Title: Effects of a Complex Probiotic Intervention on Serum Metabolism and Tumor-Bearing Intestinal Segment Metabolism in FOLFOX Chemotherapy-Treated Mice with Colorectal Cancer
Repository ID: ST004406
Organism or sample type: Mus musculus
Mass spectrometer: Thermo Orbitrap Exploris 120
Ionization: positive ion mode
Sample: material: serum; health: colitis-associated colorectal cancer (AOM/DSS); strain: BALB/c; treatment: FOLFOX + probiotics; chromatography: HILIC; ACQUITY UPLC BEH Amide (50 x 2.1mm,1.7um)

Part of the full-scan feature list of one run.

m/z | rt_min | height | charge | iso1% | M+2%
130.086 | 1.84 | 6.6e5 | - | - | -
112.853 | 1.85 | 3.1e6 | - | - | -
747.430 | 1.85 | 2.6e6 | - | - | -
975.679 | 1.85 | 2.1e6 | 1 | 64 | -
455.188 | 1.85 | 2.1e6 | - | - | -
508.341 | 1.85 | 1.9e6 | - | - | -
1037.655 | 1.85 | 1.6e6 | 1 | 85 | -
112.964 | 1.85 | 1.6e6 | - | - | -
566.416 | 1.85 | 1.5e6 | - | - | -
1076.769 | 1.85 | 1.4e6 | - | - | -
184.077 | 1.85 | 1.4e6 | - | - | -
228.098 | 1.85 | 1.3e6 | - | - | -
594.308 | 1.85 | 1.1e6 | - | - | -
961.662 | 1.85 | 1.1e6 | - | - | -
554.389 | 1.85 | 9.4e5 | - | - | -
548.276 | 1.85 | 8.9e5 | - | - | -
1007.696 | 1.85 | 7.7e5 | - | - | -
199.999 | 1.85 | 4.1e5 | - | - | -
997.625 | 1.86 | 2.7e6 | 1 | 58 | -
110.298 | 1.86 | 2.6e6 | - | - | -
1013.654 | 1.86 | 2.5e6 | 1 | 70 | -
1045.629 | 1.86 | 2.1e6 | 1 | 70 | -
479.332 | 1.86 | 1.6e6 | - | - | -
464.312 | 1.86 | 1.6e6 | - | - | -
977.656 | 1.86 | 1.4e6 | - | - | -
594.486 | 1.86 | 1.4e6 | - | - | -
1077.689 | 1.86 | 1.4e6 | 1 | 79 | -
124.086 | 1.86 | 1.1e6 | - | - | -
598.387 | 1.86 | 1.0e6 | - | - | -
110.409 | 1.86 | 6.6e5 | - | - | -
1029.627 | 1.86 | 6.3e5 | - | - | -
200.997 | 1.86 | 4.8e5 | - | - | -
279.159 | 1.86 | 4.6e5 | - | - | -
122.081 | 1.86 | 4.3e5 | - | - | -
497.295 | 1.87 | 3.2e6 | - | - | -
118.298 | 1.87 | 2.8e6 | - | - | -
1093.627 | 1.87 | 2.7e6 | - | - | -
1069.629 | 1.87 | 1.6e6 | - | - | -
115.520 | 1.87 | 1.3e6 | - | - | -
592.471 | 1.87 | 1.2e6 | - | - | -
596.371 | 1.87 | 1.1e6 | - | - | -
1118.722 | 1.87 | 9.8e5 | - | - | -
745.586 | 1.87 | 9.4e5 | - | - | -
142.086 | 1.87 | 9.3e5 | - | - | -
1120.738 | 1.87 | 9.1e5 | - | - | -
118.409 | 1.87 | 8.4e5 | - | - | -
165.051 | 1.87 | 7.4e5 | - | - | -
1105.720 | 1.88 | 2.8e6 | - | - | -
480.308 | 1.88 | 2.4e6 | - | - | -
1025.655 | 1.88 | 2.0e6 | - | - | -
115.631 | 1.88 | 7.5e5 | - | - | -
717.552 | 1.89 | 2.6e6 | 1 | 54 | -
274.183 | 1.89 | 1.6e6 | - | - | -
622.338 | 1.89 | 1.6e6 | - | - | -
1081.716 | 1.89 | 1.3e6 | - | - | -
382.258 | 1.89 | 1.0e6 | - | - | -
121.412 | 1.91 | 2.6e6 | - | - | -
118.746 | 1.91 | 1.7e6 | - | - | -
721.581 | 1.91 | 1.4e6 | - | - | -
316.248 | 1.91 | 7.9e5 | - | - | -
118.634 | 1.92 | 2.8e6 | - | - | -
116.639 | 1.92 | 2.4e6 | - | - | -
625.517 | 1.92 | 2.2e6 | - | - | -
1059.731 | 1.92 | 1.5e6 | - | - | -
131.218 | 1.92 | 1.4e6 | - | - | -
590.384 | 1.92 | 1.2e6 | - | - | -
131.344 | 1.92 | 7.9e5 | - | - | -
100.511 | 1.93 | 2.8e6 | - | - | -
116.303 | 1.93 | 2.6e6 | - | - | -
131.094 | 1.93 | 2.3e6 | - | - | -
582.424 | 1.93 | 1.9e6 | - | - | -
1053.688 | 1.93 | 1.2e6 | - | - | -
86.096 | 1.93 | 7.3e5 | - | - | -
113.524 | 1.95 | 1.7e6 | - | - | -
538.425 | 1.95 | 1.6e6 | - | - | -
444.367 | 1.95 | 1.3e6 | - | - | -
124.084 | 1.95 | 1.0e6 | - | - | -
113.077 | 1.96 | 2.6e6 | - | - | -
1037.656 | 1.96 | 1.9e6 | - | - | -
115.520 | 1.96 | 1.0e6 | - | - | -
124.336 | 1.96 | 1.0e6 | - | - | -
130.085 | 1.96 | 9.5e5 | - | - | -
127.031 | 1.97 | 1.0e6 | - | - | -
104.107 | 1.98 | 3.1e6 | - | - | -
442.351 | 1.98 | 3.1e6 | - | - | -
603.536 | 1.98 | 3.1e6 | - | - | -
124.086 | 1.98 | 2.9e6 | - | - | -
1029.627 | 1.98 | 2.4e6 | 1 | 64 | -
515.312 | 1.98 | 2.3e6 | - | - | -
124.210 | 1.98 | 2.1e6 | - | - | -
863.563 | 1.98 | 1.8e6 | - | - | -
762.978 | 1.98 | 1.1e6 | - | - | -
170.245 | 1.98 | 1.1e6 | - | - | -
110.521 | 1.98 | 1.1e6 | - | - | -
71.073 | 1.98 | 7.3e5 | - | - | -
1002.657 | 1.99 | 2.6e6 | 2 | 68 | -
594.306 | 1.99 | 2.4e6 | - | - | -
770.373 | 1.99 | 1.2e6 | - | - | -
554.392 | 2.00 | 3.2e6 | - | - | -
504.307 | 2.00 | 3.1e6 | - | - | -
1001.651 | 2.00 | 2.2e6 | - | - | -
836.536 | 2.00 | 2.2e6 | - | - | -
963.639 | 2.01 | 3.1e6 | 1 | 58 | -
786.402 | 2.01 | 1.7e6 | - | - | -
995.609 | 2.01 | 1.0e6 | - | - | -
370.259 | 2.01 | 8.8e5 | - | - | -
500.276 | 2.03 | 2.6e6 | - | - | -
506.361 | 2.03 | 2.4e6 | - | - | -
574.316 | 2.03 | 1.5e6 | - | - | -
971.606 | 2.03 | 1.5e6 | - | - | -
490.291 | 2.03 | 1.4e6 | - | - | -
582.320 | 2.03 | 1.3e6 | - | - | -
705.584 | 2.03 | 8.9e5 | - | - | -
628.536 | 2.03 | 7.5e5 | - | - | -
701.558 | 2.03 | 5.2e5 | - | - | -
832.512 | 2.03 | 4.8e5 | - | - | -
888.566 | 2.03 | 4.3e5 | - | - | -
78.175 | 2.03 | 3.2e5 | - | - | -
492.249 | 2.04 | 2.6e6 | 1 | 26 | -
760.583 | 2.04 | 2.6e6 | 1 | 47 | -
504.342 | 2.04 | 2.2e6 | - | - | -
436.282 | 2.04 | 2.0e6 | 1 | 23 | -
810.601 | 2.04 | 1.9e6 | 1 | 48 | -
782.569 | 2.04 | 1.8e6 | 1 | 49 | -
540.367 | 2.04 | 1.6e6 | 1 | 32 | -
834.601 | 2.04 | 1.4e6 | 1 | 60 | -
516.249 | 2.04 | 1.3e6 | - | - | -
744.355 | 2.04 | 1.3e6 | - | - | -
313.273 | 2.04 | 1.1e6 | - | - | -
784.583 | 2.04 | 8.4e5 | 1 | 56 | -
570.348 | 2.04 | 6.0e5 | - | - | -
731.606 | 2.04 | 5.9e5 | - | - | -
138.055 | 2.04 | 5.5e5 | - | - | -
694.422 | 2.04 | 4.3e5 | - | - | -
689.558 | 2.04 | 2.4e5 | - | - | -
729.590 | 2.04 | 2.3e5 | - | - | -
780.553 | 2.04 | 2.3e5 | - | - | -
84.286 | 2.04 | 2.0e5 | - | - | -
84.081 | 2.04 | 1.5e5 | - | - | -
248.168 | 2.05 | 1.6e6 | - | - | -
584.370 | 2.05 | 8.1e5 | - | - | -
538.385 | 2.05 | 7.4e5 | - | - | -
86.096 | 2.05 | 6.9e5 | - | - | -
466.328 | 2.05 | 6.5e5 | - | - | -
231.141 | 2.05 | 6.2e5 | - | - | -
558.319 | 2.05 | 5.6e5 | - | - | -
929.555 | 2.05 | 5.5e5 | - | - | -
452.276 | 2.05 | 5.3e5 | - | - | -
498.257 | 2.05 | 3.9e5 | - | - | -
170.117 | 2.05 | 2.9e5 | - | - | -
130.159 | 2.05 | 2.7e5 | - | - | -
92.037 | 2.05 | 1.9e5 | - | - | -
86.060 | 2.05 | 1.8e5 | - | - | -
628.382 | 2.05 | 1.7e5 | - | - | -
412.306 | 2.06 | 2.8e6 | 1 | 25 | -
288.217 | 2.06 | 2.4e6 | 1 | 17 | -
174.103 | 2.06 | 1.6e6 | 1 | 9 | -
479.229 | 2.06 | 1.1e6 | 1 | 31 | -
925.520 | 2.06 | 7.5e5 | 1 | 46 | -
927.533 | 2.06 | 6.1e5 | - | - | -
342.336 | 2.06 | 4.3e5 | - | - | -
211.039 | 2.06 | 3.9e5 | - | - | -
88.076 | 2.06 | 3.7e5 | - | - | -
920.586 | 2.06 | 3.1e5 | - | - | -
526.351 | 2.06 | 3.0e5 | - | - | -
169.076 | 2.06 | 2.7e5 | - | - | -
137.039 | 2.06 | 2.3e5 | - | - | -
588.364 | 2.06 | 2.2e5 | - | - | -
856.511 | 2.06 | 1.8e5 | - | - | -
382.147 | 2.06 | 1.5e5 | - | - | -
658.287 | 2.07 | 5.7e5 | 1 | 41 | -
462.335 | 2.07 | 3.5e5 | - | - | -
566.323 | 2.07 | 3.3e5 | - | - | -
315.134 | 2.07 | 2.9e5 | - | - | -
452.312 | 2.07 | 2.7e5 | - | - | -
606.321 | 2.07 | 2.7e5 | - | - | -
622.291 | 2.07 | 2.4e5 | - | - | -
684.204 | 2.07 | 1.7e5 | - | - | -
135.003 | 2.07 | 1.6e5 | - | - | -
603.301 | 2.07 | 1.5e5 | - | - | -
376.048 | 2.07 | 1.5e5 | - | - | -
628.500 | 2.07 | 1.3e5 | - | - | -
264.108 | 2.07 | 1.2e5 | - | - | -
240.102 | 2.08 | 2.7e6 | 1 | 14 | -
454.328 | 2.08 | 2.6e6 | 1 | 23 | -
440.313 | 2.08 | 1.7e6 | 1 | 19 | -
100.039 | 2.08 | 7.7e5 | - | - | -
279.159 | 2.08 | 3.7e5 | - | - | -
672.408 | 2.08 | 3.5e5 | 2 | 76 | -
385.342 | 2.08 | 2.7e5 | - | - | -
614.485 | 2.08 | 1.7e5 | - | - | -
188.023 | 2.08 | 1.6e5 | - | - | -
658.510 | 2.08 | 1.6e5 | - | - | -
410.290 | 2.08 | 1.6e5 | - | - | -
392.021 | 2.08 | 1.6e5 | - | - | -
162.066 | 2.08 | 1.5e5 | - | - | -
279.093 | 2.08 | 1.2e5 | - | - | -
118.069 | 2.08 | 1.0e5 | - | - | -
145.097 | 2.08 | 9.9e4 | - | - | -
125.107 | 2.08 | 9.2e4 | - | - | -
391.284 | 2.08 | 9.0e4 | - | - | -
583.255 | 2.09 | 1.0e6 | 1 | 39 | -
118.032 | 2.09 | 6.4e5 | - | - | -
274.274 | 2.09 | 5.1e5 | 1 | 19 | -
538.350 | 2.09 | 5.1e5 | 1 | 29 | -
552.403 | 2.09 | 4.2e5 | - | - | -
178.053 | 2.09 | 3.7e5 | - | - | -
116.071 | 2.09 | 2.9e5 | - | - | -
99.055 | 2.09 | 2.4e5 | - | - | -
75.100 | 2.09 | 2.2e5 | - | - | -
72.081 | 2.09 | 2.2e5 | - | - | -
356.243 | 2.09 | 1.5e5 | - | - | -
199.181 | 2.09 | 1.5e5 | - | - | -
151.062 | 2.09 | 1.4e5 | - | - | -
650.899 | 2.09 | 1.3e5 | - | - | -
114.055 | 2.09 | 1.1e5 | - | - | -
179.082 | 2.09 | 1.1e5 | - | - | -
90.055 | 2.09 | 1.1e5 | - | - | -
139.123 | 2.09 | 1.0e5 | - | - | -
248.132 | 2.09 | 1.0e5 | - | - | -
135.044 | 2.09 | 9.2e4 | - | - | -
672.526 | 2.09 | 7.4e4 | - | - | -
560.335 | 2.10 | 3.1e6 | 1 | 29 | -
384.274 | 2.10 | 3.1e6 | 1 | 23 | -
534.319 | 2.10 | 5.5e5 | - | - | -
286.201 | 2.10 | 4.8e5 | - | - | -
140.118 | 2.10 | 2.4e5 | - | - | -
130.065 | 2.10 | 2.2e5 | - | - | -
128.071 | 2.10 | 2.1e5 | - | - | -
228.196 | 2.10 | 1.8e5 | - | - | -
140.082 | 2.10 | 1.4e5 | - | - | -
137.107 | 2.10 | 1.4e5 | - | - | -
172.087 | 2.10 | 1.2e5 | - | - | -
717.438 | 2.10 | 1.1e5 | - | - | -
127.087 | 2.10 | 1.0e5 | - | - | -
600.469 | 2.10 | 7.7e4 | - | - | -
524.277 | 2.11 | 7.8e5 | 1 | 34 | -
114.066 | 2.11 | 6.5e5 | - | - | -
279.134 | 2.11 | 6.3e5 | - | - | -
439.364 | 2.11 | 6.0e5 | - | - | -
716.436 | 2.11 | 3.6e5 | 2 | 74 | -
319.126 | 2.11 | 3.2e5 | - | - | -
542.288 | 2.11 | 2.4e5 | - | - | -
335.100 | 2.11 | 2.2e5 | - | - | -
832.584 | 2.11 | 2.2e5 | - | - | -
121.065 | 2.11 | 1.9e5 | - | - | -
102.055 | 2.11 | 1.7e5 | - | - | -
796.526 | 2.11 | 1.2e5 | - | - | -
828.554 | 2.11 | 1.1e5 | - | - | -
526.190 | 2.11 | 1.1e5 | - | - | -
138.091 | 2.11 | 9.0e4 | - | - | -
844.526 | 2.11 | 8.4e4 | - | - | -
171.092 | 2.11 | 8.3e4 | - | - | -
117.066 | 2.11 | 7.3e4 | - | - | -
122.071 | 2.13 | 7.9e5 | - | - | -
512.371 | 2.13 | 5.7e5 | - | - | -
562.349 | 2.13 | 5.3e5 | 1 | 31 | 13
171.149 | 2.13 | 5.1e5 | - | - | -
258.108 | 2.13 | 5.1e5 | - | - | -
1005.541 | 2.13 | 4.2e5 | - | - | -
126.066 | 2.13 | 3.7e5 | - | - | -
85.076 | 2.13 | 3.5e5 | - | - | -
97.076 | 2.13 | 3.5e5 | - | - | -
738.449 | 2.13 | 3.4e5 | 2 | 65 | -
273.181 | 2.13 | 2.2e5 | - | - | -
177.066 | 2.13 | 2.1e5 | - | - | -
536.371 | 2.13 | 1.8e5 | - | - | -
296.064 | 2.13 | 1.1e5 | - | - | -
187.071 | 2.13 | 8.9e4 | - | - | -
128.143 | 2.13 | 8.5e4 | - | - | -
824.557 | 2.13 | 8.2e4 | - | - | -
155.129 | 2.13 | 7.6e4 | - | - | -
554.382 | 2.13 | 7.3e4 | - | - | -
95.060 | 2.13 | 7.2e4 | - | - | -
88.051 | 2.13 | 6.9e4 | - | - | -
515.289 | 2.13 | 6.2e4 | - | - | -
96.922 | 2.13 | 6.0e4 | - | - | -
196.181 | 2.13 | 5.6e4 | - | - | -
142.098 | 2.13 | 5.0e4 | - | - | -
125.071 | 2.14 | 1.7e6 | - | - | -
172.083 | 2.14 | 5.0e5 | - | - | -
578.322 | 2.14 | 3.7e5 | - | - | -
510.319 | 2.14 | 2.7e5 | - | - | -
135.092 | 2.14 | 2.5e5 | - | - | -
132.077 | 2.14 | 1.4e5 | - | - | -
88.022 | 2.14 | 1.3e5 | - | - | -
344.243 | 2.14 | 1.2e5 | - | - | -
206.117 | 2.14 | 1.2e5 | - | - | -
145.076 | 2.14 | 1.1e5 | - | - | -
186.112 | 2.14 | 1.1e5 | - | - | -
164.082 | 2.14 | 7.5e4 | - | - | -
150.977 | 2.14 | 6.9e4 | - | - | -
226.180 | 2.14 | 6.8e4 | - | - | -
174.066 | 2.14 | 6.2e4 | - | - | -
189.066 | 2.14 | 6.2e4 | - | - | -
198.062 | 2.15 | 1.0e6 | - | - | -
83.060 | 2.15 | 7.8e5 | - | - | -
413.349 | 2.15 | 6.8e5 | - | - | -
500.277 | 2.15 | 3.9e5 | - | - | -
84.044 | 2.15 | 3.7e5 | - | - | -
143.082 | 2.15 | 3.6e5 | - | - | -
760.462 | 2.15 | 2.5e5 | 2 | 72 | -
101.071 | 2.15 | 2.5e5 | - | - | -
382.259 | 2.15 | 1.6e5 | - | - | -
115.050 | 2.15 | 1.5e5 | - | - | -
230.248 | 2.15 | 1.3e5 | - | - | -
113.046 | 2.15 | 1.1e5 | - | - | -
299.139 | 2.15 | 7.3e4 | - | - | -
327.078 | 2.15 | 5.6e4 | - | - | -
123.092 | 2.15 | 5.4e4 | - | - | -
160.133 | 2.16 | 5.0e5 | - | - | -
273.048 | 2.16 | 3.9e5 | - | - | -
526.350 | 2.16 | 2.4e5 | - | - | -
274.201 | 2.16 | 2.2e5 | - | - | -
257.074 | 2.16 | 1.9e5 | - | - | -
111.092 | 2.16 | 1.6e5 | - | - | -
360.275 | 2.17 | 1.8e6 | 1 | 20 | -
358.259 | 2.17 | 1.3e6 | 1 | 20 | -
203.022 | 2.17 | 1.6e5 | - | - | -
426.285 | 2.17 | 1.3e5 | - | - | -
284.186 | 2.17 | 1.0e5 | - | - | -
150.064 | 2.17 | 8.1e4 | - | - | -
512.335 | 2.18 | 2.8e6 | 1 | 26 | 5
609.364 | 2.18 | 6.1e5 | - | - | -
538.351 | 2.18 | 4.9e5 | - | - | -
149.019 | 2.18 | 3.4e5 | - | - | -
426.322 | 2.18 | 2.7e5 | 1 | 27 | -
761.466 | 2.18 | 7.7e4 | - | - | -
588.294 | 2.18 | 5.1e4 | - | - | -
534.319 | 2.20 | 7.8e5 | 1 | 27 | -
498.319 | 2.20 | 3.7e5 | - | - | -
99.092 | 2.20 | 2.6e5 | - | - | -
782.475 | 2.20 | 1.7e5 | 2 | 73 | -
342.227 | 2.20 | 1.2e5 | - | - | -
372.275 | 2.20 | 9.8e4 | - | - | -
259.115 | 2.20 | 5.8e4 | - | - | -
558.319 | 2.20 | 5.8e4 | - | - | -
536.335 | 2.21 | 9.8e5 | 1 | 28 | -
139.048 | 2.21 | 2.5e5 | - | - | -
344.228 | 2.21 | 1.4e5 | - | - | -
204.077 | 2.21 | 7.4e4 | - | - | -
113.107 | 2.21 | 6.5e4 | - | - | -
576.330 | 2.21 | 5.3e4 | - | - | -
642.154 | 2.21 | 5.0e4 | - | - | -
155.022 | 2.21 | 4.4e4 | - | - | -
146.027 | 2.22 | 1.2e6 | - | - | -
102.066 | 2.22 | 3.2e5 | - | - | -
376.143 | 2.22 | 1.6e5 | - | - | -
458.348 | 2.22 | 1.4e5 | - | - | -
134.118 | 2.22 | 1.1e5 | - | - | -
356.243 | 2.22 | 8.3e4 | - | - | -
139.915 | 2.22 | 7.6e4 | - | - | -
88.112 | 2.22 | 6.9e4 | - | - | -
783.479 | 2.22 | 6.3e4 | - | - | -
112.896 | 2.22 | 5.5e4 | - | - | -
285.098 | 2.22 | 5.0e4 | - | - | -
185.071 | 2.22 | 4.5e4 | - | - | -
180.102 | 2.23 | 4.8e5 | - | - | -
554.418 | 2.23 | 4.7e5 | - | - | -
318.210 | 2.23 | 2.6e5 | - | - | -
527.661 | 2.23 | 1.4e5 | 3 | 73 | -
804.488 | 2.23 | 1.2e5 | 2 | 95 | -
198.113 | 2.23 | 7.6e4 | - | - | -
330.228 | 2.24 | 1.2e6 | 1 | 18 | -
385.343 | 2.24 | 2.6e5 | - | - | -
542.338 | 2.24 | 1.5e5 | 3 | 87 | -
131.082 | 2.24 | 1.2e5 | - | - | -
272.186 | 2.24 | 1.1e5 | - | - | -
120.056 | 2.24 | 8.1e4 | - | - | -
512.986 | 2.24 | 7.0e4 | - | - | -
195.113 | 2.24 | 4.9e4 | - | - | -
772.585 | 2.24 | 4.6e4 | - | - | -
227.175 | 2.24 | 4.6e4 | - | - | -
108.056 | 2.26 | 3.0e6 | 1 | 6 | -
130.098 | 2.26 | 9.4e5 | - | - | -
160.133 | 2.26 | 6.6e5 | 1 | 9 | -
316.194 | 2.26 | 2.9e5 | - | - | -
538.387 | 2.26 | 2.5e5 | - | - | -
114.128 | 2.26 | 1.8e5 | - | - | -
557.012 | 2.26 | 1.7e5 | 3 | 75 | -
571.687 | 2.26 | 1.7e5 | 3 | 81 | -
357.152 | 2.26 | 1.2e5 | - | - | -
512.174 | 2.26 | 1.2e5 | - | - | -
172.097 | 2.26 | 1.2e5 | - | - | -
126.074 | 2.26 | 1.1e5 | - | - | -
552.330 | 2.26 | 8.1e4 | - | - | -
106.032 | 2.26 | 6.9e4 | - | - | -
174.149 | 2.26 | 5.6e4 | - | - | -
151.097 | 2.26 | 4.8e4 | - | - | -
266.075 | 2.27 | 1.8e6 | 1 | 9 | -
282.049 | 2.27 | 1.7e6 | 1 | 9 | 6
220.137 | 2.27 | 1.3e6 | - | - | -
144.066 | 2.27 | 6.9e5 | 1 | 6 | -
97.040 | 2.27 | 5.2e5 | - | - | -
203.110 | 2.27 | 4.2e5 | - | - | -
81.045 | 2.27 | 3.3e5 | - | - | -
169.061 | 2.27 | 3.1e5 | - | - | -
509.160 | 2.27 | 2.5e5 | - | - | -
128.082 | 2.27 | 2.4e5 | - | - | -
474.225 | 2.27 | 2.3e5 | - | - | -
